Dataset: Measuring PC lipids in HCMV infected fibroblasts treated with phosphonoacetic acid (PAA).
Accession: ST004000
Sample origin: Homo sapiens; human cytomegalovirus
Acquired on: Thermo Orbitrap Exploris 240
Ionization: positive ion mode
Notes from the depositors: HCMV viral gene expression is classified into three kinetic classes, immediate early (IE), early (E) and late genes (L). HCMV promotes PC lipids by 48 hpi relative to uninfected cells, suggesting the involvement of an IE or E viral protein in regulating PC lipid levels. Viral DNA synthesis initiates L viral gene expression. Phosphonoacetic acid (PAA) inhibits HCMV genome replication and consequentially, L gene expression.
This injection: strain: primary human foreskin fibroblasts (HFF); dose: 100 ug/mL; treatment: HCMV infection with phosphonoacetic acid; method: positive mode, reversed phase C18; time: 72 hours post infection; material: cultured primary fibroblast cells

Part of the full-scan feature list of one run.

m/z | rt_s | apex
236.1726 | 1601 | 1.2e5
573.8599 | 1601 | 1.1e5
639.3973 | 1601 | 1.1e5
746.5621 | 1601 | 7.3e4
529.4398 | 1601 | 6.7e4
313.1434 | 1602 | 3.4e5
386.2327 | 1602 | 1.2e5
644.4941 | 1602 | 1.1e5
500.3710 | 1602 | 9.9e4
1084.6571 | 1602 | 9.3e4
678.4786 | 1602 | 8.6e4
361.2222 | 1602 | 8.0e4
590.4260 | 1602 | 7.8e4
996.6041 | 1603 | 2.0e5
205.0859 | 1603 | 1.7e5
399.2507 | 1603 | 1.5e5
716.4367 | 1603 | 1.3e5
314.1467 | 1603 | 1.2e5
687.2014 | 1603 | 1.1e5
634.4524 | 1603 | 1.1e5
491.3406 | 1603 | 1.1e5
551.3450 | 1603 | 1.0e5
1128.6823 | 1603 | 7.3e4
702.5358 | 1604 | 1.4e5
400.2483 | 1604 | 1.2e5
628.3844 | 1604 | 8.0e4
529.3321 | 1604 | 7.8e4
732.5487 | 1604 | 7.4e4
335.1255 | 1604 | 7.3e4
282.2790 | 1604 | 6.3e4
327.2713 | 1604 | 6.1e4
614.4836 | 1605 | 3.1e5
372.2168 | 1605 | 1.5e5
476.3215 | 1605 | 1.4e5
1040.6310 | 1605 | 1.3e5
760.5828 | 1605 | 1.2e5
611.1848 | 1605 | 1.0e5
790.5593 | 1605 | 1.0e5
402.3577 | 1605 | 9.8e4
664.5256 | 1605 | 9.4e4
504.3529 | 1606 | 3.6e5
908.5520 | 1606 | 2.2e5
864.5255 | 1606 | 2.1e5
658.5098 | 1606 | 1.9e5
952.5780 | 1606 | 1.9e5
329.1594 | 1606 | 9.7e4
403.2326 | 1607 | 4.0e5
490.3372 | 1607 | 3.2e5
425.2146 | 1607 | 2.7e5
462.3060 | 1607 | 2.1e5
556.4415 | 1607 | 1.9e5
600.4677 | 1607 | 1.4e5
821.5025 | 1607 | 1.3e5
220.1777 | 1607 | 1.0e5
908.2585 | 1607 | 9.4e4
226.1590 | 1607 | 9.3e4
372.1014 | 1607 | 8.2e4
570.4573 | 1608 | 3.5e5
468.3893 | 1608 | 1.9e5
512.4156 | 1608 | 1.9e5
497.2790 | 1608 | 1.5e5
677.5381 | 1608 | 1.4e5
519.3344 | 1608 | 1.3e5
820.4992 | 1608 | 1.3e5
424.3632 | 1608 | 1.2e5
336.3261 | 1608 | 8.3e4
389.2687 | 1608 | 6.9e4
372.3473 | 1608 | 6.1e4
526.4311 | 1609 | 3.7e5
663.5223 | 1609 | 2.5e5
475.2970 | 1609 | 2.2e5
534.3705 | 1609 | 2.1e5
548.3860 | 1609 | 1.8e5
649.5063 | 1609 | 1.1e5
450.2767 | 1609 | 7.6e4
612.1818 | 1609 | 7.6e4
482.4050 | 1610 | 4.6e5
438.3788 | 1610 | 3.0e5
776.4731 | 1610 | 1.6e5
675.1473 | 1610 | 1.4e5
615.4867 | 1610 | 1.3e5
672.5252 | 1610 | 1.0e5
508.3996 | 1610 | 9.2e4
464.2920 | 1610 | 9.1e4
217.1072 | 1610 | 8.7e4
700.2540 | 1610 | 8.3e4
625.2367 | 1610 | 6.5e4
317.2409 | 1611 | 3.1e5
430.3889 | 1611 | 3.0e5
686.2010 | 1611 | 2.1e5
289.2098 | 1611 | 1.4e5
732.4469 | 1611 | 1.3e5
906.2594 | 1611 | 9.7e4
762.2180 | 1611 | 8.9e4
716.5517 | 1611 | 8.4e4
228.2322 | 1612 | 2.1e5
584.4727 | 1612 | 1.9e5
628.4987 | 1612 | 1.4e5
571.4607 | 1612 | 1.2e5
356.3523 | 1612 | 1.2e5
688.4211 | 1612 | 1.2e5
447.3464 | 1612 | 1.1e5
240.2322 | 1612 | 8.7e4
541.4503 | 1612 | 8.6e4
554.1759 | 1613 | 1.4e5
422.3266 | 1613 | 6.5e4
445.1199 | 1614 | 8.9e4
476.9063 | 1614 | 8.6e4
443.3344 | 1614 | 7.4e4
201.2043 | 1614 | 6.5e4
251.0467 | 1615 | 2.6e5
496.4204 | 1615 | 2.4e5
624.2361 | 1615 | 1.1e5
226.1995 | 1615 | 9.6e4
352.8974 | 1615 | 8.9e4
540.4465 | 1615 | 2.8e5
560.8711 | 1615 | 1.7e5
343.2113 | 1615 | 1.5e5
394.3527 | 1615 | 1.1e5
628.8586 | 1615 | 9.3e4
219.1743 | 1616 | 4.2e5
850.5102 | 1616 | 1.3e5
698.2549 | 1617 | 1.8e5
566.8883 | 1617 | 1.5e5
335.2216 | 1617 | 1.4e5
420.3318 | 1617 | 1.3e5
640.2976 | 1617 | 6.5e4
511.5194 | 1618 | 2.0e5
512.5225 | 1618 | 1.2e5
686.5408 | 1618 | 9.0e4
279.0933 | 1619 | 1.0e5
279.2487 | 1619 | 9.7e4
628.1945 | 1620 | 1.8e5
313.2737 | 1620 | 1.4e5
554.4626 | 1620 | 9.7e4
642.5148 | 1620 | 9.4e4
452.3943 | 1621 | 2.0e5
492.1662 | 1621 | 1.4e5
297.2188 | 1622 | 9.6e4
251.1642 | 1622 | 8.6e4
443.4206 | 1623 | 4.3e5
353.2661 | 1623 | 3.0e5
486.4710 | 1623 | 2.0e5
668.5224 | 1623 | 7.9e4
497.3813 | 1623 | 7.7e4
539.5508 | 1624 | 1.3e5
270.2791 | 1625 | 1.3e5
428.3844 | 1625 | 1.3e5
321.3151 | 1625 | 1.2e5
345.3000 | 1625 | 1.1e5
282.2790 | 1625 | 1.0e5
471.4518 | 1626 | 4.5e5
406.3292 | 1626 | 4.2e5
444.4240 | 1626 | 1.2e5
485.4675 | 1627 | 6.5e5
878.5773 | 1627 | 2.9e5
835.2387 | 1627 | 1.1e5
367.2817 | 1627 | 1.1e5
611.1850 | 1627 | 9.6e4
384.3472 | 1628 | 5.7e5
457.4362 | 1628 | 2.4e5
702.2136 | 1629 | 2.9e5
283.2631 | 1630 | 4.0e5
765.5774 | 1630 | 1.1e5
628.8579 | 1630 | 1.1e5
217.1070 | 1630 | 1.0e5
483.3467 | 1632 | 3.1e5
294.9389 | 1632 | 2.1e5
381.2976 | 1633 | 4.0e5
702.8627 | 1633 | 1.3e5
288.9219 | 1633 | 1.0e5
310.2311 | 1634 | 2.8e5
210.2045 | 1634 | 2.3e5
423.3260 | 1634 | 1.9e5
230.2114 | 1634 | 1.4e5
699.2559 | 1634 | 1.3e5
906.5723 | 1635 | 3.8e5
257.1876 | 1635 | 2.0e5
363.2528 | 1635 | 1.6e5
696.5537 | 1636 | 2.2e5
296.2154 | 1637 | 5.5e5
430.9135 | 1637 | 4.5e5
282.2216 | 1637 | 3.9e5
212.2009 | 1637 | 3.7e5
214.2165 | 1637 | 1.9e5
492.8839 | 1638 | 1.9e5
362.9262 | 1639 | 1.9e5
279.0934 | 1639 | 1.6e5
216.1958 | 1639 | 1.6e5
564.4255 | 1640 | 2.5e5
439.4620 | 1641 | 3.1e5
764.5742 | 1641 | 2.6e5
546.4146 | 1644 | 3.9e5
436.3419 | 1645 | 5.7e5
560.4306 | 1645 | 3.6e5
532.4357 | 1645 | 3.5e5
821.5211 | 1646 | 6.0e5
422.3265 | 1646 | 5.0e5
458.4204 | 1646 | 5.0e5
520.3994 | 1646 | 3.9e5
202.1802 | 1646 | 2.6e5
592.4570 | 1646 | 2.4e5
610.1839 | 1646 | 2.4e5
783.5745 | 1647 | 6.1e5
200.2009 | 1647 | 4.4e5
532.3994 | 1647 | 3.6e5
578.4409 | 1647 | 3.2e5
430.3891 | 1648 | 4.8e5
310.2311 | 1648 | 2.9e5
564.4256 | 1650 | 4.4e5
444.4047 | 1650 | 4.0e5
550.4098 | 1650 | 3.5e5
312.3260 | 1651 | 5.4e5
431.2376 | 1651 | 5.2e5
549.2406 | 1651 | 3.6e5
257.1876 | 1651 | 3.0e5
472.4360 | 1652 | 4.3e5
518.3838 | 1652 | 2.5e5
216.1958 | 1653 | 2.8e5
934.6400 | 1654 | 4.0e5
397.4150 | 1654 | 1.8e5
750.5577 | 1656 | 2.8e5
492.8838 | 1656 | 2.3e5
548.3862 | 1656 | 2.3e5
225.1961 | 1657 | 5.2e5
285.2980 | 1657 | 3.8e5
360.3236 | 1657 | 3.1e5
506.3393 | 1657 | 1.8e5
321.3151 | 1657 | 1.8e5
214.2165 | 1657 | 1.6e5
562.4014 | 1658 | 3.1e5
317.2409 | 1658 | 2.6e5
425.4463 | 1658 | 1.7e5
288.9219 | 1658 | 1.5e5
491.3924 | 1658 | 1.0e5
221.1171 | 1658 | 7.3e4
1170.7442 | 1659 | 1.8e5
566.8882 | 1659 | 1.7e5
278.2454 | 1659 | 1.3e5
258.1798 | 1659 | 6.5e4
764.5743 | 1660 | 2.0e5
424.8967 | 1660 | 1.9e5
210.2045 | 1660 | 1.6e5
560.8714 | 1660 | 1.5e5
289.2098 | 1660 | 1.1e5
367.2632 | 1661 | 2.2e5
556.2548 | 1661 | 2.1e5
468.4969 | 1661 | 1.4e5
244.2271 | 1661 | 8.7e4
230.2115 | 1662 | 1.0e5
206.1903 | 1662 | 7.0e4
338.2842 | 1663 | 4.5e5
352.8976 | 1663 | 1.0e5
205.0859 | 1663 | 9.8e4
618.8294 | 1663 | 6.6e4
467.4933 | 1664 | 3.5e5
453.4778 | 1664 | 3.2e5
303.2254 | 1664 | 1.7e5
497.3813 | 1664 | 9.9e4
728.5614 | 1664 | 9.5e4
388.3553 | 1664 | 6.6e4
239.2248 | 1664 | 6.0e4
419.3157 | 1664 | 3.9e5
219.1743 | 1664 | 2.6e5
279.0933 | 1665 | 1.1e5
274.2740 | 1665 | 9.8e4
297.2188 | 1665 | 9.3e4
702.8633 | 1665 | 7.6e4
300.0722 | 1665 | 6.6e4
423.3257 | 1666 | 2.1e5
520.4358 | 1666 | 1.9e5
294.9388 | 1666 | 1.7e5
441.2975 | 1666 | 1.1e5
628.8586 | 1666 | 1.0e5
488.8725 | 1666 | 6.3e4
624.8468 | 1667 | 7.3e4
356.9093 | 1668 | 1.5e5
1004.6821 | 1668 | 1.2e5
1032.7140 | 1668 | 7.6e4
962.6352 | 1669 | 3.6e5
983.5647 | 1669 | 1.1e5
463.4258 | 1672 | 1.3e5
467.8370 | 1672 | 1.1e5
481.8893 | 1672 | 8.5e4
513.8423 | 1673 | 3.7e5
470.8114 | 1673 | 9.8e4
453.7848 | 1673 | 6.9e4
513.8425 | 1688 | 1.7e5
760.5851 | 1693 | 8.6e4
513.8425 | 1701 | 3.3e5
485.8113 | 1701 | 1.1e5
471.7957 | 1701 | 6.9e4
470.8115 | 1701 | 6.7e4
467.8370 | 1701 | 6.6e4
453.7848 | 1701 | 6.4e4
350.9825 | 1701 | 6.1e4
760.5849 | 1703 | 1.6e5
732.5537 | 1703 | 8.5e4
786.6008 | 1703 | 7.3e4
513.8424 | 1713 | 1.5e5
485.8112 | 1713 | 8.8e4
485.8113 | 1723 | 1.4e5
467.8370 | 1723 | 9.2e4
471.7956 | 1723 | 9.2e4
513.8425 | 1724 | 3.0e5
470.8114 | 1724 | 7.9e4
453.7848 | 1724 | 7.2e4
350.9823 | 1724 | 6.8e4
453.8580 | 1748 | 6.6e4
513.8425 | 1749 | 3.7e5
485.8112 | 1749 | 2.3e5
467.8369 | 1749 | 1.1e5
471.7957 | 1749 | 1.1e5
453.7849 | 1749 | 9.4e4
470.8115 | 1749 | 8.0e4
350.9825 | 1749 | 6.9e4
511.8472 | 1749 | 6.6e4
439.8057 | 1749 | 6.2e4
513.8423 | 1765 | 2.0e5
485.8112 | 1765 | 1.1e5
453.7851 | 1765 | 6.4e4
513.8425 | 1770 | 1.0e5
513.8424 | 1788 | 3.2e5
485.8112 | 1788 | 1.9e5
453.7848 | 1788 | 9.3e4
511.8470 | 1788 | 6.3e4
350.9823 | 1788 | 6.0e4
467.8369 | 1789 | 1.2e5
471.7956 | 1789 | 1.1e5
439.8057 | 1789 | 7.9e4
453.8580 | 1789 | 6.9e4
481.8891 | 1790 | 6.3e4
513.8424 | 1796 | 2.3e5
467.8371 | 1796 | 9.5e4
